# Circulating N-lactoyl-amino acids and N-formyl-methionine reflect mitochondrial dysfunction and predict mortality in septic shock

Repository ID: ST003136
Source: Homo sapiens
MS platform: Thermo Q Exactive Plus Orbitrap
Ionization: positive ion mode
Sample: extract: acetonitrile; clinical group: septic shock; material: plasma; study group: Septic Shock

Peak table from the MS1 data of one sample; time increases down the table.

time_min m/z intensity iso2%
6.69 86.060 1.0e6 -
6.69 88.039 9.2e5 -
6.69 73.452 7.5e5 -
6.69 146.045 6.7e5 -
6.69 295.851 5.4e5 -
6.69 77.800 3.5e5 -
6.69 293.432 3.4e5 -
6.69 73.399 2.8e5 -
6.69 73.524 2.4e5 -
6.69 75.946 2.1e5 -
6.69 86.058 1.9e5 -
6.69 217.082 1.8e5 -
6.69 203.103 1.6e5 -
6.71 371.075 1.2e6 -
6.71 166.026 1.1e6 -
6.71 73.273 1.1e6 -
6.71 627.128 7.3e5 -
6.71 390.082 7.2e5 -
6.71 290.383 5.9e5 -
6.71 82.759 5.2e5 -
6.71 292.760 4.5e5 -
6.71 330.842 4.3e5 -
6.71 676.047 3.3e5 -
6.71 74.060 2.8e5 -
6.71 73.563 2.8e5 -
6.71 176.055 2.6e5 -
6.71 101.047 1.8e5 -
6.71 175.071 1.7e5 -
6.71 145.097 1.6e5 -
6.71 70.065 1.4e5 -
6.73 349.055 1.1e6 -
6.73 665.075 1.1e6 -
6.73 661.584 1.1e6 -
6.73 287.055 1.0e6 -
6.73 507.055 6.9e5 -
6.73 86.060 5.9e5 -
6.73 826.101 5.8e5 -
6.73 339.036 5.0e5 -
6.73 376.064 4.6e5 -
6.73 328.082 4.3e5 -
6.73 429.012 3.4e5 -
6.73 140.002 2.7e5 -
6.73 134.045 1.8e5 -
6.75 683.064 5.8e5 -
6.75 307.114 4.1e5 -
6.75 369.001 3.2e5 -
6.75 181.028 2.0e5 -
6.75 85.076 1.2e5 -
6.77 315.105 7.0e5 -
6.77 975.153 1.3e5 -
6.79 393.057 4.7e5 -
6.79 104.992 3.4e5 -
6.79 315.110 3.3e5 -
6.79 205.082 1.7e5 -
6.79 351.159 1.5e5 -
6.79 372.101 1.2e5 -
6.79 937.206 1.1e5 -
6.79 250.111 7.4e4 -
6.79 450.994 7.0e4 -
6.79 99.092 6.1e4 -
6.79 101.017 6.0e4 -
6.81 315.055 7.9e5 -
6.81 83.060 3.6e5 -
6.81 629.153 2.7e5 -
6.81 132.077 2.3e5 -
6.81 124.037 2.0e5 -
6.81 74.060 1.9e5 -
6.81 203.139 1.3e5 -
6.81 81.045 1.0e5 -
6.81 309.129 7.9e4 -
6.81 279.102 6.3e4 -
6.81 192.050 5.6e4 -
6.82 122.081 5.4e5 -
6.82 124.087 2.1e5 -
6.82 276.119 1.7e5 -
6.82 312.055 9.3e4 -
6.82 318.149 9.2e4 -
6.82 363.224 8.8e4 -
6.82 545.054 6.1e4 -
6.82 163.116 5.5e4 -
6.84 315.095 8.5e5 -
6.84 731.730 2.7e5 -
6.84 667.100 2.5e5 -
6.84 315.121 1.5e5 -
6.84 523.072 1.4e5 -
6.84 344.014 1.4e5 -
6.84 315.013 1.2e5 -
6.84 705.047 1.1e5 -
6.84 160.133 9.5e4 -
6.84 337.050 9.2e4 -
6.84 355.113 8.3e4 -
6.84 651.134 8.3e4 -
6.84 364.142 7.7e4 -
6.84 204.123 7.7e4 -
6.84 159.113 6.2e4 -
6.84 312.156 5.9e4 -
6.84 959.188 5.4e4 -
6.84 435.029 5.0e4 -
6.86 323.181 1.1e6 -
6.86 170.093 1.1e6 -
6.86 349.017 9.6e5 -
6.86 329.201 6.3e5 -
6.86 177.087 5.4e5 -
6.86 375.009 5.3e5 -
6.86 351.013 3.7e5 -
6.86 451.204 3.6e5 -
6.86 215.016 3.0e5 -
6.86 451.168 2.5e5 -
6.86 407.214 2.3e5 -
6.86 337.143 2.2e5 -
6.86 99.055 2.1e5 -
6.86 403.084 1.9e5 -
6.86 127.050 1.4e5 -
6.86 689.082 1.1e5 -
6.86 302.020 9.0e4 -
6.86 698.029 8.6e4 -
6.86 409.104 8.5e4 -
6.86 211.069 8.2e4 -
6.86 108.056 5.6e4 -
6.86 727.029 5.1e4 -
6.86 124.039 4.7e4 -
6.86 130.069 4.5e4 -
6.86 660.082 4.3e4 -
6.88 347.017 6.1e5 -
6.88 128.954 5.4e5 -
6.88 351.188 4.4e5 -
6.88 88.076 4.4e5 -
6.88 473.149 4.2e5 -
6.88 157.061 3.6e5 -
6.88 317.056 3.2e5 -
6.88 282.058 2.9e5 -
6.88 74.097 2.8e5 -
6.88 357.208 2.6e5 -
6.88 357.233 1.2e5 -
6.88 171.077 1.2e5 -
6.88 375.188 1.1e5 -
6.88 198.037 9.7e4 -
6.88 345.022 5.6e4 -
6.90 346.020 5.4e5 -
6.90 191.103 4.1e5 -
6.90 137.071 3.0e5 -
6.90 351.213 2.2e5 -
6.90 653.245 6.4e4 -
6.90 478.992 4.7e4 -
6.90 682.064 4.7e4 -
6.92 114.092 5.2e5 -
6.92 342.189 3.6e5 -
6.92 419.177 2.8e5 -
6.92 367.991 2.2e5 -
6.92 396.990 1.6e5 -
6.92 171.096 9.4e4 -
6.92 276.196 8.9e4 -
6.92 390.982 8.8e4 -
6.92 318.130 8.6e4 -
6.92 412.964 5.6e4 -
6.92 429.023 5.3e4 -
6.92 155.070 4.6e4 -
6.94 176.103 2.5e5 -
6.94 129.102 1.5e5 -
6.94 350.229 1.4e5 -
6.94 381.026 1.3e5 -
6.94 370.999 1.1e5 -
6.94 389.973 1.0e5 -
6.94 457.011 6.9e4 -
6.94 156.070 6.7e4 -
6.94 386.124 6.3e4 -
6.94 232.141 6.2e4 -
6.94 70.065 6.0e4 -
6.94 82.053 5.5e4 -
6.94 356.249 5.0e4 -
6.94 711.064 5.0e4 -
6.94 403.008 4.8e4 -
6.96 128.954 9.9e5 -
6.96 84.045 6.5e5 -
6.96 331.148 4.6e5 -
6.96 359.044 3.1e5 -
6.96 300.167 1.8e5 -
6.96 241.070 1.0e5 -
6.96 317.132 8.8e4 -
6.96 320.035 6.9e4 -
6.96 350.015 5.2e4 -
6.96 377.146 5.2e4 -
6.96 336.009 5.1e4 -
6.96 392.982 5.1e4 -
6.96 283.160 4.7e4 -
6.96 522.203 4.5e4 -
6.98 132.077 3.5e5 -
6.98 347.122 1.3e5 -
6.98 353.142 7.0e4 -
6.98 156.084 6.9e4 -
6.98 239.139 6.1e4 -
6.98 324.149 4.5e4 -
7.00 332.193 1.5e5 -
7.00 194.103 6.3e4 -
7.00 288.088 4.9e4 -
7.02 124.087 2.3e5 -
7.02 131.053 1.9e5 -
7.02 716.725 5.8e4 -
7.02 501.199 5.5e4 -
7.02 188.176 5.3e4 -
7.02 198.085 5.0e4 -
7.02 260.161 4.8e4 -
7.05 291.155 9.6e5 -
7.05 297.175 4.5e5 -
7.05 169.058 3.7e5 -
7.05 314.183 2.3e5 -
7.05 359.125 1.9e5 -
7.05 84.081 1.5e5 -
7.05 157.074 1.2e5 -
7.05 430.162 1.1e5 -
7.05 247.140 8.0e4 -
7.05 273.145 7.9e4 -
7.05 707.742 6.7e4 -
7.05 375.099 6.6e4 -
7.05 189.124 6.1e4 -
7.05 227.064 5.9e4 -
7.05 219.134 4.7e4 -
7.05 103.050 4.7e4 -
7.05 615.033 4.6e4 -
7.05 104.107 4.2e4 -
7.07 278.987 9.6e5 11
7.07 284.995 3.8e5 -
7.07 306.977 1.7e5 -
7.07 324.165 1.5e5 -
7.07 571.069 8.5e4 -
7.07 172.097 7.8e4 -
7.07 593.051 7.4e4 -
7.07 300.969 6.1e4 -
7.07 577.086 4.8e4 -
7.07 346.970 4.4e4 -
7.09 185.032 1.1e5 -
7.11 322.077 5.6e4 -
7.13 120.066 8.0e5 -
7.13 193.010 3.6e5 -
7.13 133.061 3.5e5 -
7.13 109.060 3.3e5 -
7.13 182.081 2.8e5 -
7.13 106.050 1.6e5 -
7.13 148.061 1.2e5 -
7.13 242.030 6.0e4 -
7.13 74.024 4.5e4 -
7.13 134.027 4.2e4 -
7.15 233.150 1.3e5 -
7.15 226.116 1.2e5 -
7.15 255.047 9.2e4 -
7.15 80.523 8.1e4 -
7.15 151.984 7.9e4 -
7.15 122.027 6.3e4 -
7.15 242.090 4.4e4 -
7.17 192.033 9.6e4 -
7.19 204.134 4.9e5 -
7.19 120.011 2.1e5 -
7.19 166.086 2.1e5 -
7.19 150.059 1.6e5 -
7.19 257.074 1.6e5 -
7.19 735.714 1.6e5 -
7.19 132.102 1.3e5 -
7.19 120.081 1.0e5 -
7.19 80.579 8.0e4 -
7.19 223.045 8.0e4 -
7.19 224.113 7.6e4 -
7.19 289.072 7.3e4 -
7.19 223.075 7.0e4 -
7.19 80.634 7.0e4 -
7.19 263.056 6.6e4 -
7.19 133.032 4.6e4 -
7.19 80.690 4.5e4 -
7.21 196.010 7.9e5 8
7.21 177.999 6.9e4 -
7.21 261.077 4.7e4 -
7.23 276.156 3.1e5 -
7.23 370.074 8.6e4 -
7.23 87.046 5.3e4 -
7.25 298.138 7.9e4 -
7.25 251.160 6.0e4 -
7.27 281.049 9.4e4 -
7.27 254.976 4.5e4 -
7.30 128.954 1.1e6 -
7.30 93.065 3.3e5 -
7.30 184.074 2.1e5 -
7.30 239.002 1.5e5 -
7.30 290.171 1.1e5 -
7.30 318.177 9.7e4 -
7.36 304.162 6.8e5 -
7.36 90.055 1.3e5 -
7.36 155.043 8.3e4 -
7.36 119.082 4.3e4 -
7.36 194.033 4.2e4 -
7.38 178.059 1.9e5 -
7.38 288.167 1.9e5 -
7.38 279.155 8.4e4 -
7.38 78.046 7.4e4 -
7.38 76.039 6.8e4 -
7.45 276.156 2.7e5 -
7.45 262.140 6.0e4 -
7.47 234.918 1.0e5 -
7.53 172.108 1.0e5 -
7.53 164.074 9.8e4 -
7.53 375.224 4.9e4 -
7.55 71.060 6.2e4 -
7.55 203.135 4.4e4 -
7.58 70.065 7.0e4 -
7.60 204.148 4.2e5 -
7.60 158.129 1.3e5 -
7.60 142.939 7.6e4 -
7.60 244.166 7.2e4 -
7.60 184.920 6.5e4 -
7.60 226.905 5.4e4 -
7.60 250.892 4.7e4 -
7.60 225.132 4.2e4 -
7.62 100.112 2.0e5 -
7.62 202.886 4.6e4 -
7.62 226.988 4.4e4 -
7.64 399.145 4.2e5 3
7.64 168.946 1.4e5 -
7.64 186.912 1.3e5 -
7.64 258.980 8.5e4 -
7.64 160.902 5.1e4 -
7.64 252.972 4.8e4 -
7.66 164.921 8.8e4 -
7.77 117.102 1.7e5 -
7.79 144.928 4.1e5 -
7.79 144.102 2.8e5 -
7.81 188.140 5.3e5 -
7.83 174.124 1.7e5 -
7.86 279.686 4.6e4 -
7.88 164.930 4.9e5 -
7.88 88.076 4.9e5 -
7.88 118.123 2.7e5 -
7.88 236.998 2.2e5 -
7.88 180.904 1.4e5 -
7.88 262.907 9.5e4 -
7.88 242.908 6.6e4 -
7.88 214.032 6.2e4 -
7.88 306.659 5.6e4 -
7.88 284.889 4.9e4 -
7.90 142.948 6.4e5 -
7.90 361.020 7.2e4 -
7.92 220.926 1.7e5 -
7.92 78.956 5.7e4 -
7.94 75.055 5.4e5 -
7.96 144.113 6.2e5 -
7.96 190.132 4.4e5 -
7.96 141.114 1.4e5 -
7.96 172.108 7.7e4 -
7.96 126.103 4.6e4 -
7.98 158.092 3.9e5 -
7.98 211.117 2.5e5 -
7.98 233.098 9.8e4 -
8.00 118.123 2.9e5 -
8.00 175.040 2.9e5 -
8.00 112.087 1.7e5 -
8.00 74.023 8.8e4 -
8.00 97.076 6.2e4 -
8.00 325.047 4.7e4 -
8.03 70.065 6.3e5 -
8.03 175.196 2.8e5 -
8.03 241.065 1.0e5 -
8.03 173.862 8.9e4 -
8.03 176.389 8.5e4 -
8.03 520.121 6.7e4 -
8.03 217.053 6.4e4 -
8.03 513.151 5.4e4 -
8.03 116.082 4.8e4 -
8.03 195.121 4.7e4 -
8.05 219.083 8.1e5 -
8.05 205.155 7.2e5 -
8.05 145.108 2.9e5 -
8.05 235.057 1.8e5 -
8.05 157.108 1.8e5 -
8.05 175.136 1.5e5 -
8.05 295.078 1.5e5 -
8.05 179.090 1.3e5 -
8.05 129.114 1.3e5 -
8.05 148.108 1.2e5 -
8.05 146.093 1.1e5 -
8.05 363.246 1.1e5 -
8.05 253.096 9.0e4 -
8.05 491.170 8.1e4 -
8.05 275.038 7.4e4 -
8.05 385.228 7.1e4 -
8.05 128.082 7.0e4 -
8.05 173.103 6.5e4 -
8.05 143.093 4.7e4 -
8.05 389.128 4.6e4 -
8.05 564.085 4.4e4 -
8.05 373.154 4.4e4 -
8.07 175.125 1.2e6 -
8.07 371.212 5.4e5 -
8.07 175.198 3.0e5 -
8.07 177.061 2.7e5 -
8.07 85.076 1.4e5 -
8.07 393.194 1.4e5 -
8.07 73.063 1.2e5 -
8.07 87.079 9.6e4 -
8.07 351.172 7.0e4 -
8.07 489.192 6.5e4 -
8.07 174.088 5.9e4 -
8.07 511.174 5.9e4 -
8.07 542.103 5.3e4 -
